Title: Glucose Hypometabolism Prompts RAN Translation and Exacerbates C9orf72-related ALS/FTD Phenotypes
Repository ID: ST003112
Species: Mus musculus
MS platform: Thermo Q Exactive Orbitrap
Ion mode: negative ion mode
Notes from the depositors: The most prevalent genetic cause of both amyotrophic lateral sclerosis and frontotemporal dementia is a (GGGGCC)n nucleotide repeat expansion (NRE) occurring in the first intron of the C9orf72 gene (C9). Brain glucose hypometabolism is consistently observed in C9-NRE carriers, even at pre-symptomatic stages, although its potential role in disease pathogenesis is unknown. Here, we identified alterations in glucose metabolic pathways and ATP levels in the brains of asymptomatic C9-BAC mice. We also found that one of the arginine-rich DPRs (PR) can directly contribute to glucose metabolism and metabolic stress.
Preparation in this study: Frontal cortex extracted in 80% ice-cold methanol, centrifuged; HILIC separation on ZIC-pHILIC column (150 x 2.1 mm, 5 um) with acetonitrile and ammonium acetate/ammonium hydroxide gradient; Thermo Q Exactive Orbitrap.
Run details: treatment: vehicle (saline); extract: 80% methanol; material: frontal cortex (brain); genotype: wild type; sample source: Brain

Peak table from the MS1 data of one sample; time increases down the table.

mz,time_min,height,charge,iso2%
128.039,0.18,3.9e4,-,-
128.031,0.47,2.8e4,-,-
135.031,0.52,2.9e4,-,-
127.004,0.61,5.6e4,-,-
105.019,0.70,8.8e4,-,-
135.031,0.70,3.1e4,-,-
119.030,0.70,2.4e4,-,-
128.040,0.77,3.4e4,-,-
125.900,0.84,2.2e4,-,-
128.030,0.93,3.2e4,-,-
119.030,0.93,2.3e4,-,-
105.019,0.98,8.6e4,-,-
135.031,1.09,3.9e4,-,-
128.030,1.11,3.2e4,-,-
105.019,1.18,7.7e4,-,-
127.004,1.21,5.3e4,-,-
125.900,1.21,2.3e4,-,-
125.900,1.27,2.4e4,-,-
105.019,1.37,8.1e4,-,-
119.030,1.41,2.6e4,-,-
127.004,1.69,4.9e4,-,-
125.900,1.80,2.7e4,-,-
119.030,1.85,2.7e4,-,-
127.004,1.87,5.1e4,-,-
434.265,1.96,1.5e5,1,-
374.244,1.98,1.0e5,1,-
313.078,1.98,3.6e4,-,-
376.969,1.98,2.1e4,-,-
125.900,2.00,2.3e4,-,-
127.004,2.02,5.1e4,-,-
297.047,2.02,2.1e4,-,-
239.060,2.04,1.1e5,-,-
128.030,2.04,2.9e4,-,-
174.829,2.07,4.4e4,-,-
425.275,2.07,3.8e4,1,-
211.134,2.09,2.3e4,-,-
367.233,2.11,6.4e4,1,-
223.028,2.11,2.8e4,-,-
125.900,2.13,2.8e4,-,-
239.129,2.17,1.6e5,1,-
229.088,2.17,2.5e4,-,-
274.979,2.20,7.3e4,-,-
233.046,2.22,1.9e5,-,-
165.041,2.22,9.2e4,-,-
225.062,2.22,5.3e4,-,-
309.192,2.22,3.9e4,-,-
206.155,2.24,2.5e4,-,-
383.228,2.26,8.7e4,1,-
293.176,2.28,1.1e5,1,-
166.018,2.28,6.8e4,-,-
201.149,2.35,2.3e4,-,-
127.003,2.37,4.2e4,-,-
325.186,2.44,3.4e4,-,-
187.134,2.44,3.2e4,-,-
170.979,2.44,3.1e4,-,-
125.900,2.44,2.9e4,-,-
162.982,2.48,5.0e4,-,-
118.993,2.48,2.2e4,-,-
215.129,2.53,2.9e4,-,-
229.144,2.55,3.9e4,-,-
150.056,2.57,6.5e4,-,-
173.118,2.59,1.2e5,1,-
144.045,2.59,6.8e4,-,-
148.061,2.59,4.4e4,-,-
105.960,2.64,2.3e5,-,-
127.004,2.66,4.7e4,-,-
199.134,2.66,2.5e4,-,-
329.190,2.68,3.7e4,-,-
125.900,2.68,3.1e4,-,-
201.113,2.71,4.6e4,-,-
122.061,2.77,4.9e4,-,-
136.040,2.80,1.8e5,1,-
125.900,2.80,2.8e4,-,-
187.007,2.82,1.8e5,-,-
108.045,2.82,1.4e5,1,-
159.102,2.82,1.2e5,1,-
277.122,2.82,4.5e4,-,-
239.032,2.84,1.2e5,-,-
136.077,2.84,2.4e4,-,-
213.026,2.86,6.4e4,-,-
185.118,2.89,4.1e4,-,-
163.076,2.89,2.7e4,-,-
114.936,2.91,7.9e4,-,-
277.155,2.91,5.3e4,-,-
303.138,2.91,4.6e4,-,-
261.098,2.91,3.6e4,-,-
168.103,2.91,2.2e4,-,-
129.092,2.93,1.3e5,-,-
242.176,2.93,1.2e5,-,-
243.171,2.93,6.4e4,-,-
189.113,2.93,4.7e4,-,-
170.082,2.93,4.3e4,-,-
144.992,2.93,2.7e4,-,-
199.097,2.93,2.4e4,-,-
171.102,2.95,3.2e5,1,-
321.095,2.95,7.4e4,-,-
187.097,2.95,7.1e4,-,-
242.013,2.95,5.0e4,-,-
186.113,2.95,2.4e4,-,-
213.113,2.95,2.3e4,-,-
183.102,2.95,2.2e4,-,-
167.119,2.95,2.1e4,-,-
145.087,2.97,1.6e5,-,-
241.073,2.97,6.9e4,1,-
228.160,2.97,2.6e4,-,-
369.228,2.97,2.3e4,-,-
125.900,3.00,3.2e4,-,-
175.097,3.00,2.5e4,-,-
279.080,3.02,2.8e4,-,-
128.030,3.06,2.5e4,-,-
185.027,3.09,1.4e5,1,6
199.061,3.15,7.3e4,1,-
207.012,3.15,3.7e4,-,-
229.155,3.15,2.5e4,-,-
119.031,3.15,2.2e4,-,-
153.103,3.15,2.2e4,-,-
114.990,3.18,9.4e4,-,-
112.953,3.18,9.0e4,-,-
246.981,3.18,5.0e4,-,-
119.030,3.18,2.7e4,-,-
113.017,3.20,1.6e5,-,-
216.033,3.20,3.3e4,-,-
211.010,3.22,1.8e5,1,11
356.103,3.24,3.3e4,-,-
263.012,3.24,2.2e4,-,-
112.015,3.24,2.1e4,-,-
112.953,3.29,2.8e5,-,-
112.967,3.31,4.1e4,-,-
165.055,3.31,4.0e4,-,-
182.045,3.33,2.2e5,1,-
152.978,3.35,6.7e4,-,-
213.964,3.35,4.8e4,-,-
197.963,3.37,7.7e4,-,-
135.031,3.37,4.1e4,-,-
201.918,3.37,3.0e4,-,-
248.960,3.39,2.8e5,-,-
285.031,3.39,4.3e4,-,-
101.002,3.39,3.2e4,-,-
112.998,3.41,1.5e5,-,-
112.972,3.41,1.3e5,-,-
234.981,3.41,3.0e4,-,-
210.962,3.41,2.6e4,-,-
110.036,3.41,2.4e4,-,-
193.108,3.41,2.4e4,-,-
102.056,3.43,2.2e5,-,-
226.973,3.43,3.3e4,-,-
170.944,3.43,2.6e4,-,-
112.999,3.45,1.3e5,-,-
122.022,3.45,5.0e4,-,-
128.030,3.45,3.8e4,-,-
113.016,3.47,2.4e5,-,-
112.992,3.49,1.5e5,-,-
355.109,3.49,2.9e4,-,-
105.019,3.52,9.1e4,-,-
266.089,3.52,4.7e4,-,-
132.868,3.52,3.3e4,-,-
113.024,3.54,4.6e4,-,-
139.040,3.54,2.5e4,-,-
354.105,3.56,1.7e5,-,-
118.904,3.56,1.6e5,-,-
181.062,3.56,9.5e4,-,-
271.057,3.56,9.3e4,-,-
125.900,3.56,3.4e4,-,-
113.115,3.56,2.7e4,-,-
355.076,3.56,2.6e4,-,-
112.858,3.56,2.2e4,-,-
134.865,3.56,2.0e4,-,-
287.002,3.58,4.9e4,-,-
294.084,3.58,3.0e4,-,-
161.035,3.58,2.9e4,-,-
133.052,3.58,2.4e4,-,-
116.907,3.60,2.1e5,-,-
160.897,3.60,1.1e5,-,-
162.894,3.60,9.7e4,-,-
132.982,3.60,2.6e4,-,-
120.901,3.62,6.4e4,-,-
277.059,3.62,4.1e4,-,-
224.894,3.62,3.4e4,-,-
164.891,3.62,3.2e4,-,-
222.897,3.62,3.0e4,-,-
241.083,3.64,1.7e5,-,-
304.078,3.64,3.6e4,-,-
286.974,3.64,2.3e4,-,-
112.982,3.66,1.2e5,-,-
301.104,3.69,1.5e5,1,-
199.007,3.73,3.5e4,-,-
113.018,3.75,4.2e4,-,-
128.030,3.75,2.7e4,-,-
174.023,3.77,2.3e4,-,-
100.985,3.80,7.8e4,-,-
205.035,3.84,8.8e4,-,-
128.040,3.84,3.0e4,-,-
119.030,3.89,2.9e4,-,-
171.012,3.89,2.3e4,-,-
139.087,3.93,2.5e4,-,-
211.072,3.93,2.3e4,-,-
98.949,4.00,8.4e4,-,-
138.987,4.00,3.3e4,-,-
308.100,4.00,3.3e4,-,-
100.946,4.02,3.2e4,-,-
